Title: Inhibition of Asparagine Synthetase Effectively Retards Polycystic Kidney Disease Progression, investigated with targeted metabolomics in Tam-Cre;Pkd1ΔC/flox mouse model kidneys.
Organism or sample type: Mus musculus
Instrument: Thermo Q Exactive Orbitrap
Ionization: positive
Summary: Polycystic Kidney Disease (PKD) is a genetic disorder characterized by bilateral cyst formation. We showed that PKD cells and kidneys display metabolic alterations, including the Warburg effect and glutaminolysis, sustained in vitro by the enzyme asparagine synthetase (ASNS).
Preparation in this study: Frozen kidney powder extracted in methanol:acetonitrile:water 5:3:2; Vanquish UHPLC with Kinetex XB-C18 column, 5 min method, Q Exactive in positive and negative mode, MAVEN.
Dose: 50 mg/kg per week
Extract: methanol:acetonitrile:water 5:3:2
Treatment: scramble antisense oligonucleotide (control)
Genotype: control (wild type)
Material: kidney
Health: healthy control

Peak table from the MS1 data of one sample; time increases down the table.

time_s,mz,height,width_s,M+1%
181,738.507,1.1e5,11,48
181,643.429,8.5e4,2,158
181,312.362,7.6e4,8,-
181,98.512,8.4e5,4,-
181,496.421,7.0e5,2,28
181,774.544,4.3e5,27,48
181,501.376,2.8e5,2,35
181,628.754,8.4e4,2,133
182,627.102,1.0e5,2,126
182,612.427,1.7e5,2,104
182,614.079,1.1e5,2,94
183,226.180,1.3e5,2,-
183,354.337,6.7e4,2,-
183,597.751,1.9e5,2,112
183,110.020,1.7e6,2,-
183,356.262,8.2e5,3,22
183,599.403,1.6e5,2,80
183,409.372,9.6e4,2,-
183,650.450,8.8e4,2,114
184,583.076,2.1e5,2,100
184,637.426,7.3e4,1,112
184,584.728,1.4e5,2,93
184,110.522,1.2e5,1,-
184,635.774,1.0e5,2,100
184,429.373,9.7e4,8,-
184,586.379,6.5e4,2,-
184,364.342,3.0e5,2,-
184,568.400,2.3e5,2,76
184,570.052,1.5e5,2,94
184,622.750,1.2e5,2,-
184,369.297,3.2e5,2,-
184,621.099,1.1e5,3,107
185,856.584,1.2e5,5,71
185,608.075,7.8e4,2,109
185,814.572,1.2e6,2,53
185,123.079,9.7e5,6,-
185,780.552,7.2e5,3,48
185,782.568,7.1e5,2,44
185,756.552,6.5e5,2,44
185,808.584,5.4e5,5,-
185,832.583,5.3e5,4,45
185,151.098,4.1e5,9,-
185,806.567,2.9e5,5,55
185,553.725,2.1e5,2,89
185,840.588,1.8e5,3,51
185,606.423,1.7e5,2,97
185,110.522,1.7e5,3,-
185,347.316,1.6e5,3,25
185,555.376,1.4e5,2,98
185,790.573,1.4e5,2,46
185,821.570,9.3e4,2,114
185,754.537,8.7e4,3,-
185,788.557,7.0e4,3,52
185,623.085,6.8e4,2,-
186,539.718,7.9e4,2,-
186,591.748,1.6e5,2,19
186,592.417,1.1e5,2,-
186,244.191,7.2e4,2,-
186,539.050,2.0e5,2,107
186,228.196,1.6e5,2,-
186,799.558,1.1e5,2,108
186,226.180,1.0e5,2,-
186,593.400,1.0e5,3,103
186,480.308,8.6e4,6,-
187,87.092,1.6e6,6,-
187,128.118,1.3e6,2,-
187,126.103,1.0e6,6,7
187,122.071,6.6e5,6,-
187,70.065,3.2e5,4,-
187,577.072,1.8e5,2,119
187,540.701,1.8e5,2,64
187,101.108,1.7e5,4,-
187,592.082,1.6e5,2,-
187,125.107,1.6e5,6,-
187,139.098,7.4e4,4,-
187,777.545,2.3e5,2,88
187,524.374,2.2e5,1,57
187,526.026,1.8e5,2,69
187,578.724,1.1e5,2,138
187,796.526,1.0e5,15,-
187,780.023,6.9e4,2,-
187,857.093,6.7e4,2,-
187,456.405,6.7e4,8,-
187,104.107,1.2e5,1,-
187,455.335,7.5e4,2,-
188,562.397,2.6e5,2,66
188,755.531,2.4e5,2,80
188,522.436,2.3e5,2,28
188,564.049,1.6e5,2,83
188,758.009,1.3e5,2,63
188,511.350,1.1e5,2,97
188,835.080,6.9e4,2,-
188,549.373,1.3e5,2,80
188,812.566,7.6e4,2,84
188,547.721,1.5e5,2,71
189,733.518,2.7e5,2,63
189,110.522,1.6e5,3,-
189,735.996,1.3e5,2,71
189,140.082,1.5e6,8,-
189,128.118,1.1e6,2,-
